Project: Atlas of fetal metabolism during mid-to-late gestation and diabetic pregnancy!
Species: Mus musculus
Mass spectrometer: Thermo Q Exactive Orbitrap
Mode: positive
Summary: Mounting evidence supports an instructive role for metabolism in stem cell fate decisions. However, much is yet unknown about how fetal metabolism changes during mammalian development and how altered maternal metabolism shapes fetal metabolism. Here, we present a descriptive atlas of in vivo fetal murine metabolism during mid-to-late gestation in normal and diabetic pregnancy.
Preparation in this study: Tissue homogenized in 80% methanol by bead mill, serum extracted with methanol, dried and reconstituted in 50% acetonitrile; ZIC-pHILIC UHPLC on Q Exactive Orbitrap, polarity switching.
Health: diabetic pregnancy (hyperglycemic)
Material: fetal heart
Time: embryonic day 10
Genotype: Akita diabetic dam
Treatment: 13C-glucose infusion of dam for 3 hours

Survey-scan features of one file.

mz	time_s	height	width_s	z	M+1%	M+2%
318.9393	407	4.2e4	19	-	-	-
400.1179	407	4.1e4	29	-	-	-
720.0206	407	4.0e4	22	-	-	-
228.1446	407	3.5e4	16	-	-	-
234.1091	407	3.4e4	13	-	-	-
722.0175	407	3.0e4	19	-	-	-
187.1082	407	2.9e4	32	-	-	-
230.0428	407	2.8e4	19	-	-	-
163.0718	407	2.5e4	22	-	-	-
176.1287	407	2.5e4	22	-	-	-
263.0009	407	2.5e4	13	-	-	-
155.0456	407	2.3e4	20	-	-	-
183.1497	407	2.2e4	26	-	-	-
561.2232	407	1.9e4	19	-	-	-
155.0108	407	1.9e4	16	-	-	-
177.0873	407	1.6e4	13	-	-	-
304.0870	411	2.8e5	16	-	-	-
216.0637	411	2.8e5	26	-	-	-
189.1070	411	2.2e5	16	-	-	-
148.0972	411	2.1e5	25	-	-	-
290.1545	411	2.0e5	25	-	-	-
356.0917	411	1.7e5	22	-	-	-
212.0147	411	1.7e5	35	1	16	-
212.0609	411	1.6e5	39	-	-	-
258.0453	411	1.6e5	13	-	-	-
147.0656	411	1.6e5	16	-	-	-
413.0980	411	1.3e5	19	-	-	-
322.1071	411	1.2e5	16	-	-	-
268.1031	411	8.9e4	19	-	-	-
226.1094	411	8.8e4	19	-	-	-
287.1446	411	8.1e4	25	-	-	-
303.0908	411	7.0e4	13	-	-	-
206.1337	411	6.8e4	16	-	-	-
186.0971	411	6.6e4	16	-	-	-
287.0604	411	6.3e4	13	-	-	-
129.0412	411	5.9e4	13	-	-	-
212.0696	411	5.0e4	25	-	-	-
206.1030	411	4.1e4	29	-	-	-
384.1507	411	4.0e4	19	-	-	-
205.1189	411	4.0e4	32	-	-	-
126.8958	411	3.9e4	16	-	-	-
248.1133	411	3.8e4	22	-	-	-
124.8979	411	3.6e4	16	-	-	-
380.0973	411	3.1e4	19	-	-	-
390.1338	411	3.1e4	22	-	-	-
391.9615	411	2.8e4	26	-	-	-
192.0872	411	2.4e4	26	-	-	-
330.1304	411	2.4e4	16	-	-	-
236.1134	411	1.9e4	26	-	-	-
212.0874	414	2.2e5	25	-	-	-
313.9838	414	2.1e5	16	1	19	-
338.0507	414	1.2e5	19	-	-	-
707.0772	414	1.2e5	16	-	-	-
129.0551	414	1.1e5	16	-	-	-
157.0500	414	8.7e4	16	-	-	-
231.1182	414	7.2e4	19	-	-	-
212.0748	414	7.0e4	25	-	-	-
721.0565	414	6.8e4	22	-	-	-
212.1363	414	6.7e4	25	-	-	-
318.0954	414	6.6e4	16	-	-	-
111.0447	414	5.8e4	16	-	-	-
312.9874	414	5.4e4	13	-	-	-
179.0410	414	5.3e4	19	-	-	-
79.2293	414	5.1e4	16	-	-	-
444.0577	414	4.6e4	19	-	-	-
553.0594	414	4.6e4	13	-	-	-
236.0063	414	4.5e4	13	-	-	-
190.0828	414	4.2e4	19	-	-	-
79.0074	414	4.0e4	16	-	-	-
79.4512	414	4.0e4	16	-	-	-
554.0585	414	3.9e4	16	-	-	-
552.0605	414	3.8e4	16	-	-	-
342.0450	414	3.6e4	13	-	-	-
285.0474	414	3.5e4	19	-	-	-
80.9487	414	3.5e4	16	-	-	-
195.0884	414	3.2e4	48	-	-	-
194.0101	414	3.2e4	19	-	-	-
174.0766	414	3.0e4	38	-	-	-
497.0600	414	2.9e4	13	-	-	-
198.0683	414	2.9e4	16	-	-	-
246.0976	414	2.6e4	13	-	-	-
135.0849	414	2.5e4	13	-	-	-
193.1340	414	2.1e4	35	-	-	-
156.9845	414	2.1e4	19	-	-	-
198.0113	414	1.9e4	13	-	-	-
228.0988	414	1.8e4	29	-	-	-
163.0605	417	3.0e5	16	-	-	-
535.2081	417	2.6e5	25	1	27	-
223.0818	417	2.3e5	19	-	-	-
288.1390	417	2.3e5	19	-	-	-
145.0499	417	2.2e5	13	-	-	-
120.1018	417	1.8e5	12	-	-	-
310.1136	417	1.7e5	16	-	-	-
218.0454	417	1.6e5	19	-	-	-
308.0915	417	1.6e5	22	-	-	-
162.0766	417	1.3e5	29	-	-	-
186.1073	417	1.2e5	16	-	-	-
301.0750	417	1.2e5	13	-	-	-
213.0948	417	1.2e5	39	-	-	-
175.0606	417	1.2e5	16	-	-	-
120.0706	417	1.1e5	16	-	-	-
285.1291	417	1.1e5	16	-	-	-
292.1033	417	1.0e5	16	-	-	-
302.1451	417	1.0e5	13	-	-	-
340.0479	417	1.0e5	19	-	-	-
256.1661	417	9.6e4	55	-	-	-
181.0337	417	8.3e4	22	-	-	-
259.1222	417	6.6e4	9	-	-	-
178.0715	417	6.2e4	19	-	-	-
177.0440	417	5.9e4	16	-	-	-
574.0955	417	5.8e4	19	-	-	-
336.0537	417	5.7e4	19	-	-	-
85.0293	417	5.6e4	13	-	-	-
264.1084	417	5.4e4	25	-	-	-
499.0576	417	5.3e4	16	-	-	-
245.1137	417	5.1e4	61	-	-	-
183.0973	417	5.0e4	16	-	-	-
388.1082	417	5.0e4	22	-	-	-
276.1917	417	5.0e4	16	-	-	-
446.0547	417	5.0e4	13	-	-	-
204.0872	417	4.9e4	25	-	-	-
332.0753	417	4.7e4	25	-	-	-
240.1086	417	4.4e4	19	-	-	-
193.0712	417	4.4e4	13	-	-	-
380.0490	417	4.2e4	13	-	-	-
246.1342	417	4.2e4	39	-	-	-
183.0442	417	4.2e4	22	-	-	-
187.0606	417	4.0e4	16	-	-	-
448.0513	417	3.9e4	16	-	-	-
139.1234	417	3.3e4	25	-	-	-
360.1407	417	3.3e4	19	-	-	-
348.0710	417	3.2e4	13	-	-	-
196.0814	417	3.2e4	26	-	-	-
156.0519	417	3.1e4	13	-	-	-
501.0545	417	3.0e4	16	-	-	-
209.9878	417	2.4e4	19	-	-	-
152.9835	417	2.1e4	13	-	-	-
135.1020	417	2.0e4	35	-	-	-
166.0866	417	1.8e4	39	-	-	-
300.1295	420	2.7e5	12	-	-	-
164.0298	420	2.2e5	16	-	-	-
304.1006	420	2.2e5	16	1	20	-
212.0850	420	2.1e5	29	-	-	-
255.1183	420	1.9e5	19	1	19	15
229.1188	420	1.8e5	64	-	-	-
274.0914	420	1.4e5	19	-	-	-
202.0688	420	1.3e5	19	-	-	-
330.1398	420	1.1e5	32	-	-	-
135.0670	420	9.6e4	19	-	-	-
212.1123	420	9.5e4	25	-	-	-
240.1189	420	9.0e4	19	-	-	-
360.1506	420	8.5e4	16	-	-	-
203.1145	420	8.3e4	13	-	-	-
184.0644	420	7.5e4	16	-	-	-
216.0871	420	7.0e4	29	-	-	-
161.0925	420	6.9e4	16	-	-	-
212.0819	420	6.8e4	77	-	-	-
237.1079	420	6.6e4	12	-	-	-
404.1031	420	6.2e4	13	-	-	-
226.1290	420	6.1e4	16	-	-	-
212.1401	420	5.8e4	35	-	-	-
198.0436	420	5.6e4	16	-	-	-
401.2152	420	5.1e4	26	-	-	-
209.0693	420	5.0e4	32	-	-	-
224.1764	420	4.8e4	22	-	-	-
249.0376	420	4.5e4	12	-	-	-
218.1027	420	4.4e4	29	-	-	-
244.1184	420	3.8e4	45	-	-	-
193.0826	420	3.6e4	19	-	-	-
173.0814	420	3.5e4	19	-	-	-
333.0869	420	3.5e4	16	-	-	-
229.1552	420	3.1e4	29	-	-	-
188.0924	420	3.0e4	26	-	-	-
174.1130	420	2.8e4	39	-	-	-
557.1897	420	2.7e4	22	-	-	-
274.1879	420	2.5e4	22	-	-	-
190.0716	420	2.4e4	16	-	-	-
227.1031	420	2.3e4	19	-	-	-
277.1999	420	2.0e4	32	-	-	-
331.1537	423	2.8e5	13	-	-	-
219.0271	423	2.6e5	19	-	-	-
440.0620	423	2.2e5	13	-	-	-
209.0734	423	2.1e5	22	-	-	-
212.1278	423	2.0e5	22	-	-	-
212.1752	423	1.6e5	19	-	-	-
193.0953	423	1.5e5	22	-	-	-
212.0115	423	1.5e5	13	-	-	-
120.0307	423	1.4e5	19	-	-	-
247.1405	423	1.4e5	19	-	-	-
307.0268	423	1.3e5	29	-	-	-
212.0646	423	1.1e5	16	-	-	-
120.0616	423	1.1e5	22	-	-	-
176.0921	423	9.7e4	26	-	-	-
383.1162	423	8.8e4	19	1	29	-
124.0875	423	8.7e4	180	-	-	-
206.0633	423	8.6e4	22	-	-	-
245.0750	423	6.7e4	13	-	-	-
212.0525	423	6.1e4	35	-	-	-
312.1170	423	5.9e4	16	-	-	-
439.0657	423	5.2e4	10	-	-	-
141.0298	423	4.7e4	25	-	-	-
219.0482	423	4.5e4	16	-	-	-
232.1194	423	4.5e4	22	-	-	-
278.2483	423	4.5e4	45	-	-	-
279.0478	423	4.1e4	13	-	-	-
294.1187	423	3.6e4	19	-	-	-
278.0194	423	3.5e4	16	-	-	-
314.0850	423	3.4e4	13	-	-	-
120.0753	423	2.8e4	16	-	-	-
194.1029	423	2.4e4	16	-	-	-
244.1915	423	2.1e4	42	-	-	-
250.0516	426	2.2e5	19	-	-	-
244.0797	426	2.1e5	19	-	-	-
361.0880	426	1.6e5	26	-	-	-
315.1589	426	1.5e5	22	-	-	-
174.0878	426	1.5e5	19	-	-	-
219.1345	426	1.3e5	19	-	-	-
103.1236	426	9.6e4	19	-	-	-
140.0345	426	5.9e4	38	-	-	-
502.1457	426	5.1e4	13	-	-	-
245.1503	426	4.8e4	22	-	-	-
104.1076	426	4.8e4	29	-	-	-
346.2344	426	4.0e4	13	-	-	-
332.0920	426	3.9e4	22	-	-	-
385.0041	426	3.8e4	16	-	-	-
414.1413	426	3.6e4	16	-	-	-
378.0816	426	3.5e4	16	-	-	-
258.1745	426	3.4e4	19	-	-	-
182.0453	426	3.3e4	54	-	-	-
219.0980	426	3.0e4	29	-	-	-
389.1367	426	2.7e4	16	-	-	-
213.1238	426	2.3e4	13	-	-	-
258.2216	430	2.9e5	26	-	-	-
284.1070	430	1.9e5	26	-	-	-
296.0665	430	1.6e5	13	-	-	-
124.9994	430	1.3e5	26	-	-	-
258.0525	430	1.2e5	19	-	-	-
405.0695	430	1.2e5	16	-	-	-
335.0955	430	8.9e4	19	-	-	-
469.1990	430	7.5e4	16	-	-	-
120.0817	430	6.0e4	19	-	-	-
203.1395	430	5.8e4	22	-	-	-
445.1643	430	4.6e4	22	-	-	-
375.1995	430	4.1e4	16	-	-	-
98.9839	430	4.1e4	16	-	-	-
132.0917	433	3.0e5	13	-	-	-
343.1539	433	1.9e5	22	-	-	-
259.1083	433	1.9e5	19	-	-	-
446.1598	433	1.5e5	26	1	28	-
90.0329	433	1.2e5	13	-	-	-
132.0268	433	8.4e4	16	-	-	-
90.0595	433	8.1e4	22	-	-	-
472.1349	433	6.2e4	13	-	-	-
391.1023	433	6.1e4	16	-	-	-
283.1104	433	4.1e4	22	-	-	-
262.1035	433	3.9e4	13	-	-	-
374.0926	433	3.9e4	13	-	-	-
71.0731	433	3.2e4	13	-	-	-
385.1226	433	2.2e4	13	-	-	-
245.0810	436	1.2e5	16	-	-	-
258.1406	436	1.1e5	26	-	-	-
90.0481	436	1.1e5	19	-	-	-
258.0882	436	9.1e4	19	-	-	-
86.0609	436	7.1e4	67	-	-	-
328.1871	436	6.9e4	19	-	-	-
312.1400	436	6.4e4	29	-	-	-
131.0821	436	6.0e4	22	-	-	-
114.0555	436	2.5e4	38	-	-	-
273.1085	436	2.0e4	16	-	-	-
132.0967	439	2.9e5	22	-	-	-
132.0876	439	2.8e5	19	-	-	-
132.0838	439	2.8e5	25	-	-	-
258.0034	439	2.0e5	22	-	-	-
398.0339	439	2.0e5	16	-	-	-
258.1217	439	1.6e5	16	-	-	-
263.1465	439	1.6e5	16	-	-	-
132.0549	439	1.4e5	32	-	-	-
371.3274	439	1.3e5	13	-	-	-
270.1190	439	1.3e5	22	-	-	-
343.1651	439	1.3e5	22	-	-	-
315.1497	439	1.3e5	29	-	-	-
212.1064	439	1.0e5	95	-	-	-
405.2099	439	8.3e4	22	-	-	-
389.1800	439	7.5e4	19	-	-	-
196.0609	439	6.0e4	29	-	-	-
72.0560	439	6.0e4	16	-	-	-
87.0794	439	4.6e4	19	-	-	-
233.1135	439	4.3e4	35	-	-	-
297.2905	439	4.1e4	48	-	-	-
291.1186	439	3.8e4	23	-	-	-
298.2746	439	3.7e4	26	-	-	-
257.0806	439	3.2e4	13	-	-	-
715.1295	442	2.8e5	16	1	26	27
523.0494	442	2.1e5	16	-	-	-
773.0793	442	2.1e5	32	-	-	-
90.0648	442	2.1e5	19	-	-	-
170.0581	442	1.9e5	22	-	-	-
114.0667	442	1.7e5	22	-	-	-
90.0786	442	1.7e5	19	-	-	-
90.0455	442	1.4e5	13	-	-	-
90.0587	442	1.2e5	19	-	-	-
126.0060	442	1.1e5	16	-	-	-
150.0860	442	9.3e4	10	-	-	-
301.1433	442	9.0e4	26	-	-	-
840.1433	442	8.9e4	13	-	-	-
91.0527	442	7.5e4	19	-	-	-
648.0621	442	6.5e4	13	-	-	-
775.0733	442	6.2e4	19	-	-	-
198.1242	442	6.2e4	26	-	-	-
90.0617	442	5.5e4	22	-	-	-
148.0428	442	5.2e4	22	-	-	-
232.0822	442	5.0e4	22	-	-	-
90.0500	442	5.0e4	16	-	-	-
442.0531	442	4.8e4	25	-	-	-
340.0845	442	4.7e4	13	-	-	-
842.1400	442	2.9e4	13	-	-	-
132.0703	446	2.4e5	22	-	-	-
126.0375	446	2.4e5	16	-	-	-
147.0547	446	2.0e5	35	-	-	-
218.0802	446	1.9e5	19	-	-	-
129.0663	446	1.6e5	22	-	-	-
84.0448	446	1.4e5	16	-	-	-
186.1065	446	8.3e4	22	-	-	-
90.0438	446	5.6e4	22	-	-	-
217.1300	446	5.1e4	19	-	-	-
296.2587	446	5.1e4	44	-	-	-
156.0978	446	4.6e4	19	-	-	-
296.1171	446	4.1e4	41	-	-	-
468.1096	446	3.9e4	13	-	-	-
616.1768	446	3.5e4	41	-	-	-
91.2874	446	2.5e4	22	-	-	-
256.2640	446	2.4e4	61	-	-	-
501.0669	449	2.4e5	22	-	-	-
167.0490	449	2.4e5	25	-	-	-
626.0818	449	2.1e5	22	-	-	-
127.0218	449	2.1e5	22	-	-	-
147.0271	449	2.0e5	13	-	-	-
145.0447	449	1.3e5	25	-	-	-
518.0938	449	1.1e5	19	-	-	-
130.0337	449	8.1e4	13	-	-	-
130.0446	449	6.2e4	25	-	-	-
314.2440	449	5.6e4	13	-	-	-
393.0783	449	5.5e4	22	-	-	-
130.0662	449	5.2e4	16	-	-	-
876.1103	449	4.5e4	22	-	-	-
628.0779	449	4.4e4	22	-	-	-
110.0130	449	2.9e4	22	-	-	-
110.0400	449	2.7e4	16	-	-	-
252.0347	449	2.6e4	19	-	-	-
125.9854	452	3.0e5	16	-	-	-
485.0720	452	2.9e5	25	1	14	22
735.1017	452	2.0e5	22	1	27	31
126.0273	452	1.7e5	22	-	-	-
126.0264	452	1.5e5	29	-	-	-
127.0195	452	9.0e4	22	-	-	-
126.0123	452	7.8e4	19	-	-	-
860.1161	452	7.0e4	22	-	-	-
985.1294	452	7.0e4	16	-	-	-
237.0379	452	6.7e4	32	-	-	-
189.1238	452	6.2e4	22	-	-	-
426.0482	452	4.8e4	25	-	-	-
378.0474	452	4.2e4	29	-	-	-
230.0450	452	3.0e4	35	-	-	-
610.0869	455	2.5e5	25	1	20	23
101.0716	455	2.1e5	29	-	-	-
147.0846	455	2.1e5	29	-	-	-
147.0676	455	1.6e5	32	-	-	-
147.0595	455	1.4e5	29	-	-	-
92.0172	455	1.4e5	22	-	-	-
126.0029	455	7.4e4	29	-	-	-
126.0317	455	6.0e4	25	-	-	-
192.1600	455	5.9e4	29	-	-	-
131.0474	455	4.7e4	26	-	-	-
225.1238	455	4.2e4	13	-	-	-
147.1087	455	3.4e4	19	-	-	-
130.0592	455	2.7e4	22	-	-	-
520.0886	455	2.2e4	22	-	-	-
134.1181	455	1.8e4	22	-	-	-
278.1252	458	2.8e5	29	1	21	-
272.0803	458	2.0e5	26	-	-	-
321.1154	458	1.5e5	32	-	-	-
559.1594	458	1.4e5	26	-	-	-
522.1220	458	1.3e5	22	1	17	-
171.0769	458	1.1e5	29	-	-	-
360.0568	458	1.0e5	25	-	-	-
272.0914	458	7.8e4	29	-	-	-
594.0917	458	6.6e4	16	-	-	-
647.1359	458	6.5e4	22	-	-	-
136.0618	458	6.3e4	26	-	-	-
212.0872	458	6.0e4	29	-	-	-
469.0765	458	5.2e4	22	-	-	-
367.1508	458	4.8e4	25	-	-	-
111.0270	458	4.8e4	19	-	-	-
772.1496	458	4.8e4	22	-	-	-
351.0808	458	4.1e4	16	-	-	-
156.1027	458	3.9e4	115	-	-	-
246.0227	458	3.5e4	19	-	-	-
225.0543	458	3.5e4	25	-	-	-
404.2072	458	3.1e4	41	-	-	-
75.0317	458	3.0e4	22	-	-	-
